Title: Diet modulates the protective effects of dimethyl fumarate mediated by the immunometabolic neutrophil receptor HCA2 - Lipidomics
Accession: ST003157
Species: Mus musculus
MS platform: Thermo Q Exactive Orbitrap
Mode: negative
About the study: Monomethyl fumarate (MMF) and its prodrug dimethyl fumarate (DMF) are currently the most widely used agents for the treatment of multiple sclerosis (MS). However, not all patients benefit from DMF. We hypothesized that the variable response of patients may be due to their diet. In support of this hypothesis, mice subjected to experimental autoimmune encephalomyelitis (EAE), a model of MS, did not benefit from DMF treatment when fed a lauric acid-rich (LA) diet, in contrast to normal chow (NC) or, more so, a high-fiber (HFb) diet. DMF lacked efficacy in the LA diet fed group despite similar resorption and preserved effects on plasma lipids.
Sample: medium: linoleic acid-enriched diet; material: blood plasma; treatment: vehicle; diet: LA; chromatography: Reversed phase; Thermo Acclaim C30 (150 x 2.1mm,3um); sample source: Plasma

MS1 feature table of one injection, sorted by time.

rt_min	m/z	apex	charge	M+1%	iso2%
0.47	483.798	1.6e5	-	-	-
0.47	469.782	1.5e5	-	-	-
0.47	352.854	4.4e4	-	-	-
0.47	465.788	4.1e4	-	-	-
1.21	1519.820	6.6e5	1	74	-
1.21	510.880	5.1e5	-	-	-
1.21	1299.690	4.7e5	-	-	-
1.21	1608.874	4.7e5	1	98	-
1.21	1651.899	4.1e5	1	99	73
1.21	1577.774	3.9e5	1	72	-
1.21	578.867	3.8e5	-	-	-
1.21	536.886	1.8e5	-	-	-
1.24	1475.794	7.4e5	1	62	63
1.24	1431.767	6.9e5	1	70	-
1.24	1563.847	6.2e5	1	61	55
1.24	550.779	6.2e5	-	-	-
1.24	1344.721	5.5e5	1	51	-
1.24	568.840	4.6e5	-	-	-
1.24	1665.831	4.2e5	-	-	-
1.24	1388.747	3.9e5	-	-	-
1.24	594.842	3.3e5	-	-	-
1.24	1739.951	3.1e5	1	68	52
1.24	1695.926	3.1e5	1	97	81
1.24	1522.823	2.6e5	-	-	-
1.28	488.737	4.0e5	-	-	-
1.28	496.768	2.9e5	-	-	-
1.28	359.119	2.9e5	-	-	-
1.28	1167.613	2.6e5	-	-	-
1.32	395.095	6.6e5	-	-	-
1.36	1300.694	2.5e5	-	-	-
1.40	351.021	7.4e5	-	-	-
1.40	373.003	6.4e5	-	-	-
1.40	414.987	5.0e5	-	-	-
1.40	277.073	4.0e5	-	-	-
1.40	366.985	3.6e5	-	-	-
1.40	398.101	3.2e5	-	-	-
1.40	281.139	2.7e5	-	-	-
1.40	430.961	2.1e5	-	-	-
1.40	368.984	1.8e5	-	-	-
1.40	268.065	1.6e5	-	-	-
1.45	329.039	8.2e5	-	-	-
1.45	291.066	4.3e5	-	-	-
1.45	496.273	3.7e5	-	-	-
1.45	269.075	2.9e5	-	-	-
1.45	627.138	2.4e5	-	-	-
1.45	292.080	9.7e4	-	-	-
1.49	279.127	6.6e5	-	-	-
1.49	347.003	5.4e5	-	-	-
1.49	273.073	3.6e5	-	-	-
1.49	361.202	2.0e5	-	-	-
1.49	621.122	2.0e5	-	-	-
1.54	439.246	9.1e5	1	20	25
1.54	300.005	6.7e5	-	-	-
1.54	449.275	5.7e5	-	-	-
1.54	649.120	3.0e5	-	-	-
1.54	731.037	2.9e5	-	-	-
1.54	753.021	2.0e5	-	-	-
1.54	393.265	1.1e5	-	-	-
1.54	580.325	8.3e4	-	-	-
1.54	325.202	8.0e4	-	-	-
1.58	329.233	1.0e6	1	19	-
1.58	498.289	1.0e6	1	26	-
1.58	283.155	4.7e5	-	-	-
1.58	331.191	3.4e5	-	-	-
1.58	453.286	3.4e5	-	-	-
1.58	687.071	2.6e5	-	-	-
1.58	665.090	2.4e5	-	-	-
1.58	709.056	2.4e5	1	37	-
1.58	556.326	2.3e5	-	-	-
1.58	681.057	1.9e5	-	-	-
1.58	747.008	1.6e5	-	-	-
1.58	703.041	1.5e5	-	-	-
1.58	403.270	1.5e5	-	-	-
1.58	1001.146	1.4e5	-	-	-
1.58	483.152	1.3e5	-	-	-
1.58	476.182	1.2e5	-	-	-
1.58	327.218	1.2e5	-	-	-
1.58	341.233	9.6e4	-	-	-
1.58	353.233	8.0e4	-	-	-
1.58	346.055	6.2e4	-	-	-
1.61	315.041	8.8e5	1	12	-
1.61	497.167	8.7e5	1	28	-
1.61	267.160	7.7e5	1	18	-
1.61	341.999	7.0e5	1	9	-
1.61	451.270	4.9e5	1	30	-
1.61	365.023	4.1e5	-	-	-
1.61	550.315	1.8e5	-	-	-
1.61	671.102	1.5e5	-	-	-
1.61	725.023	1.3e5	-	-	-
1.61	345.171	1.2e5	-	-	-
1.61	762.982	7.4e4	-	-	-
1.66	309.040	2.5e5	-	-	-
1.66	419.078	2.1e5	-	-	-
1.66	582.341	1.4e5	-	-	-
1.66	325.238	1.1e5	-	-	-
1.66	696.019	8.2e4	-	-	-
1.68	313.238	2.5e5	-	-	-
1.68	431.220	2.0e5	-	-	-
1.68	309.170	1.1e5	-	-	-
1.68	327.254	5.0e4	-	-	-
1.73	395.243	3.2e5	1	26	-
1.73	311.222	2.2e5	-	-	-
1.73	491.338	1.5e5	1	48	-
1.73	257.176	1.5e5	-	-	-
1.73	658.068	1.3e5	-	-	-
1.73	351.217	1.2e5	-	-	-
1.73	337.238	8.2e4	-	-	-
1.73	511.183	8.0e4	-	-	-
1.73	294.179	7.1e4	-	-	-
1.73	459.210	6.1e4	-	-	-
1.73	1054.060	6.0e4	-	-	-
1.73	368.985	5.0e4	-	-	-
1.76	306.174	2.0e5	-	-	-
1.76	348.233	1.5e5	-	-	-
1.76	449.327	1.1e5	-	-	-
1.76	269.175	9.9e4	-	-	-
1.76	267.114	9.9e4	-	-	-
1.76	457.213	9.8e4	-	-	-
1.76	319.191	8.6e4	-	-	-
1.76	765.456	5.3e4	-	-	-
1.79	420.218	5.8e5	1	27	-
1.79	349.238	1.3e5	-	-	-
1.79	634.152	1.1e5	-	-	-
1.79	590.162	1.1e5	1	50	-
1.79	339.254	9.2e4	-	-	-
1.79	474.239	8.1e4	-	-	-
1.79	263.165	7.0e4	-	-	-
1.79	341.269	6.2e4	-	-	-
1.81	528.294	3.0e5	1	21	-
1.81	396.215	2.1e5	-	-	-
1.81	281.176	1.4e5	-	-	-
1.81	391.285	1.4e5	1	36	-
1.81	552.255	1.4e5	-	-	-
1.81	339.217	8.3e4	-	-	-
1.81	478.198	7.8e4	-	-	-
1.81	752.335	6.4e4	-	-	-
1.81	740.992	4.6e4	-	-	-
1.81	329.039	3.9e4	-	-	-
1.85	283.191	1.7e5	-	-	-
1.85	680.050	9.9e4	-	-	-
1.85	454.221	6.8e4	-	-	-
1.85	343.285	4.6e4	-	-	-
1.85	1063.008	4.3e4	-	-	-
1.88	510.283	1.7e5	1	25	-
1.88	343.062	6.8e4	-	-	-
1.88	271.191	3.9e4	-	-	-
1.91	685.288	9.1e4	-	-	-
1.91	343.973	6.9e4	-	-	-
1.91	344.016	5.6e4	-	-	-
1.91	309.152	4.4e4	-	-	-
1.94	375.254	1.6e5	1	22	-
1.94	295.191	1.5e5	1	15	-
1.94	403.065	1.1e5	-	-	-
1.94	425.267	6.1e4	-	-	-
1.94	445.211	5.2e4	-	-	-
1.94	340.000	4.3e4	-	-	-
1.94	687.318	4.1e4	-	-	-
1.97	277.181	1.4e5	-	-	-
1.97	702.032	7.6e4	-	-	-
1.97	350.125	4.6e4	-	-	-
1.97	377.162	4.3e4	-	-	-
1.97	333.135	4.3e4	-	-	-
2.01	365.140	5.4e4	-	-	-
2.01	718.003	5.2e4	-	-	-
2.03	377.270	8.4e5	1	21	-
2.03	297.207	9.1e4	-	-	-
2.06	710.980	1.0e5	-	-	-
2.09	285.207	2.1e5	-	-	-
2.09	357.228	3.9e4	-	-	-
2.11	309.207	1.6e5	-	-	-
2.11	485.069	1.6e5	1	28	11
2.11	604.326	7.0e4	-	-	-
2.14	610.315	1.4e5	1	38	-
2.14	593.274	8.6e4	-	-	-
2.14	307.191	7.1e4	-	-	-
2.14	711.985	4.8e4	-	-	-
2.16	334.206	1.4e5	-	-	-
2.16	550.295	1.1e5	-	-	-
2.16	419.280	8.7e4	-	-	-
2.16	389.270	6.6e4	-	-	-
2.16	393.172	5.5e4	-	-	-
2.19	309.174	7.6e5	1	14	-
2.19	586.315	7.2e5	1	41	11
2.19	526.294	3.8e5	1	33	-
2.19	315.254	1.4e5	-	-	-
2.19	323.168	6.9e4	-	-	-
2.19	560.299	5.8e4	-	-	-
2.23	536.299	1.9e5	1	27	-
2.23	643.289	1.7e5	-	-	-
2.23	455.241	1.2e5	-	-	-
2.23	379.156	8.7e4	-	-	-
2.23	751.477	7.1e4	-	-	-
2.23	279.163	4.1e4	-	-	-
2.26	569.273	1.4e5	-	-	-
2.26	323.222	1.2e5	-	-	-
2.26	792.485	1.2e5	-	-	-
2.26	834.287	9.6e4	-	-	-
2.26	780.367	8.2e4	-	-	-
2.26	716.262	8.0e4	-	-	-
2.30	979.601	1.0e6	1	45	-
2.30	580.287	6.6e5	1	51	-
2.30	778.470	3.8e5	-	-	-
2.30	311.222	3.4e5	1	23	-
2.30	1029.616	3.1e5	-	-	-
2.30	557.328	2.5e5	-	-	-
2.30	648.274	2.1e5	1	54	-
2.30	1047.588	2.1e5	-	-	-
2.30	811.297	2.0e5	1	68	-
2.30	630.302	1.6e5	-	-	-
2.30	321.207	1.4e5	-	-	-
2.30	277.217	1.3e5	-	-	-
2.30	607.344	6.4e4	-	-	-
2.30	295.227	4.8e4	-	-	-
2.35	1005.616	8.8e5	1	59	-
2.35	391.285	6.3e5	-	-	-
2.35	353.200	6.3e5	-	-	-
2.35	550.314	1.3e5	-	-	-
2.39	595.288	8.3e5	-	-	-
2.39	1055.632	6.7e5	-	-	-
2.39	421.226	3.6e5	-	-	-
2.39	339.199	2.4e5	-	-	-
2.39	424.247	2.3e5	-	-	-
2.39	1080.633	2.3e5	-	-	-
2.45	606.302	9.1e5	-	-	-
2.45	327.232	8.1e5	-	-	-
2.45	582.341	7.8e5	1	46	-
2.45	656.356	6.2e5	-	-	-
2.45	680.318	4.3e5	-	-	-
2.54	656.318	1.0e6	-	-	-
2.54	602.346	9.1e5	-	-	-
2.54	450.262	8.6e5	-	-	-
2.54	508.267	5.6e5	-	-	-
2.64	1539.941	1.0e6	-	-	-
2.64	844.516	8.3e5	-	-	-
2.64	1073.634	5.0e5	-	-	-
2.68	666.059	7.9e5	-	-	-
2.68	2190.305	6.9e5	-	-	-
2.68	505.257	5.0e5	-	-	-
2.68	863.327	4.3e5	-	-	-
2.71	1219.632	8.9e5	-	-	-
2.71	1515.945	7.7e5	-	-	-
2.71	554.301	6.4e5	-	-	-
2.71	1738.969	5.3e5	-	-	-
2.76	576.329	6.7e5	-	-	-
2.76	1053.614	4.6e5	-	-	-
2.79	571.288	7.0e5	-	-	-
2.83	405.189	1.3e5	-	-	-
2.86	1177.664	4.8e5	1	66	-
2.90	658.333	9.4e5	1	35	-
2.90	634.372	7.1e5	-	-	-
2.90	1655.026	4.9e5	-	-	-
2.90	839.328	3.2e5	-	-	-
2.90	293.175	2.5e5	-	-	-
2.90	726.321	2.0e5	-	-	-
2.95	1159.693	8.5e5	1	72	-
2.95	1632.027	4.9e5	-	-	-
2.95	329.248	4.5e5	-	-	-
2.95	337.205	4.3e5	-	-	-
2.95	315.041	4.3e5	-	-	-
2.95	1221.650	4.0e5	-	-	-
2.95	1723.016	3.4e5	-	-	-
2.95	676.305	2.9e5	-	-	-
2.95	682.333	2.9e5	-	-	-
2.95	1204.682	2.5e5	-	-	-
2.95	658.373	1.9e5	-	-	-
3.10	1079.688	9.4e5	1	70	-
3.10	481.257	5.8e5	-	-	-
3.13	540.364	9.9e5	-	-	-
3.13	1624.994	9.6e5	1	61	-
3.13	1171.637	7.3e5	-	-	-
3.22	512.362	7.1e5	-	-	-
3.22	1651.013	6.5e5	-	-	-
3.22	1105.702	5.1e5	-	-	-
3.27	288.292	8.9e5	-	-	-
3.27	1494.969	5.9e5	-	-	-
3.27	1101.709	5.2e5	-	-	-
3.32	506.286	9.7e5	-	-	-
3.32	2198.360	7.9e5	-	-	-
3.32	1131.720	7.0e5	1	66	-
3.32	507.273	5.1e5	-	-	-
3.35	1223.666	8.8e5	1	67	-
3.35	1520.986	7.1e5	-	-	-
3.35	484.330	5.3e5	-	-	-
3.35	504.309	3.1e5	-	-	-
3.40	702.321	5.8e5	-	-	-
3.40	1114.709	5.2e5	-	-	-
3.40	1970.196	4.1e5	1	117	-
3.40	2014.225	4.0e5	1	102	63
3.40	546.281	3.1e5	-	-	-
3.40	2058.250	2.9e5	-	-	-
3.40	2102.273	1.7e5	-	-	-
3.40	583.337	1.6e5	-	-	-
3.45	1926.169	4.7e5	1	128	57
3.45	770.308	2.1e5	-	-	-
3.45	1181.697	1.9e5	1	90	-
3.49	1838.121	5.2e5	1	101	58
3.49	1882.145	5.1e5	1	99	65
3.49	653.406	4.9e5	1	52	-
3.49	307.264	3.8e5	1	33	-
3.49	660.350	3.6e5	-	-	-
3.49	464.314	3.0e5	-	-	-
3.49	728.337	1.9e5	-	-	-
3.49	745.453	1.8e5	1	38	-
3.49	636.387	1.8e5	-	-	-
3.49	496.304	1.5e5	-	-	-
3.49	485.384	1.2e5	-	-	-
3.49	796.325	9.4e4	-	-	-
3.49	838.297	6.9e4	-	-	-
3.54	1750.070	5.5e5	1	88	41
3.54	1706.045	4.8e5	1	85	48
3.54	1794.097	4.8e5	1	106	53
3.54	701.427	1.3e5	-	-	-
3.54	864.311	5.0e4	-	-	-
3.59	1662.019	4.0e5	1	95	-
3.59	594.339	1.1e5	-	-	-
3.59	1665.026	7.7e4	-	-	-
3.59	1135.511	7.4e4	1	81	-
3.59	410.270	7.3e4	-	-	-
3.63	494.325	1.0e6	1	30	5
3.63	436.283	6.6e5	1	24	-
3.63	1617.992	3.3e5	1	83	42
3.63	1573.966	2.7e5	1	75	36
3.63	494.289	1.5e5	-	-	-
3.63	622.334	1.4e5	1	39	-
3.63	1227.335	8.3e4	1	85	-
3.63	269.248	8.1e4	-	-	-
3.63	690.322	7.1e4	-	-	-
3.63	562.315	6.8e4	-	-	-
3.63	632.173	6.6e4	-	-	-
3.63	598.373	5.4e4	1	52	-
3.63	505.313	5.1e4	-	-	-
3.68	1229.332	6.7e5	1	87	37
3.68	750.137	2.9e5	1	43	9
3.68	674.184	2.4e5	1	38	-
3.68	674.220	2.3e5	1	45	-
3.68	1529.940	1.8e5	1	79	46
3.68	658.173	1.7e5	1	45	-
3.68	1485.915	1.1e5	1	70	36
3.68	1289.389	1.1e5	1	95	36
3.68	568.177	1.0e5	-	-	-
3.68	624.144	8.9e4	-	-	-
3.68	636.144	8.8e4	-	-	-
3.68	600.167	7.8e4	-	-	-
3.68	1441.888	6.8e4	1	68	-
3.68	981.147	6.4e4	1	62	-
3.68	541.167	6.0e4	-	-	-
3.68	704.195	5.8e4	-	-	-
3.68	650.139	5.5e4	-	-	-
3.68	959.165	5.3e4	-	-	-
3.68	732.132	5.3e4	1	61	-
3.68	526.183	4.8e4	-	-	-
3.68	1245.326	4.7e4	1	115	-
3.68	680.414	4.2e4	-	-	-
3.68	726.177	3.9e4	-	-	-
3.73	492.346	1.0e6	1	27	-
3.73	552.368	8.6e5	1	29	-
3.73	580.362	7.1e5	1	29	-
3.73	682.150	4.3e5	1	40	10
3.73	520.341	4.2e5	1	29	-
3.73	462.299	2.3e5	-	-	-
3.73	438.299	1.2e5	-	-	-
3.73	818.125	1.1e5	1	38	-
3.73	466.294	1.1e5	-	-	-
3.73	672.122	9.5e4	-	-	-
3.73	540.162	8.4e4	-	-	-
3.73	692.132	7.7e4	-	-	-
3.73	586.166	7.4e4	-	-	-
3.73	524.299	7.3e4	-	-	-
3.73	520.305	6.4e4	-	-	-
3.73	740.109	5.8e4	-	-	-
3.73	1397.863	5.3e4	-	-	-
3.73	886.113	4.3e4	-	-	-
3.78	557.108	4.9e5	-	-	-
3.78	485.069	4.5e5	-	-	-
3.78	271.228	1.4e5	-	-	-
3.78	585.159	6.7e4	-	-	-
3.82	696.452	8.3e5	1	44	-
3.82	697.357	8.7e4	-	-	-
3.82	489.307	7.9e4	-	-	-
3.82	367.285	4.1e4	-	-	-
3.85	618.378	7.0e5	1	46	-
3.85	558.356	5.8e5	1	31	-
3.85	1137.526	4.4e5	-	-	-
3.85	694.431	4.0e5	1	48	-
3.85	1205.513	2.1e5	-	-	-
3.85	347.223	2.0e5	-	-	-
3.85	424.285	2.0e5	-	-	-
3.85	634.409	1.9e5	-	-	-
3.85	297.243	1.7e5	-	-	-
3.85	773.329	1.7e5	-	-	-
3.85	489.278	1.7e5	-	-	-
3.85	405.189	1.5e5	1	30	-
3.85	626.321	1.5e5	-	-	-
3.85	339.199	1.3e5	-	-	-
3.85	321.242	1.1e5	-	-	-
3.85	1139.533	9.4e4	-	-	-
3.90	1295.686	7.7e5	1	72	-
3.90	1363.674	3.8e5	-	-	-
3.90	361.163	3.5e5	-	-	-
3.90	293.176	3.3e5	-	-	-
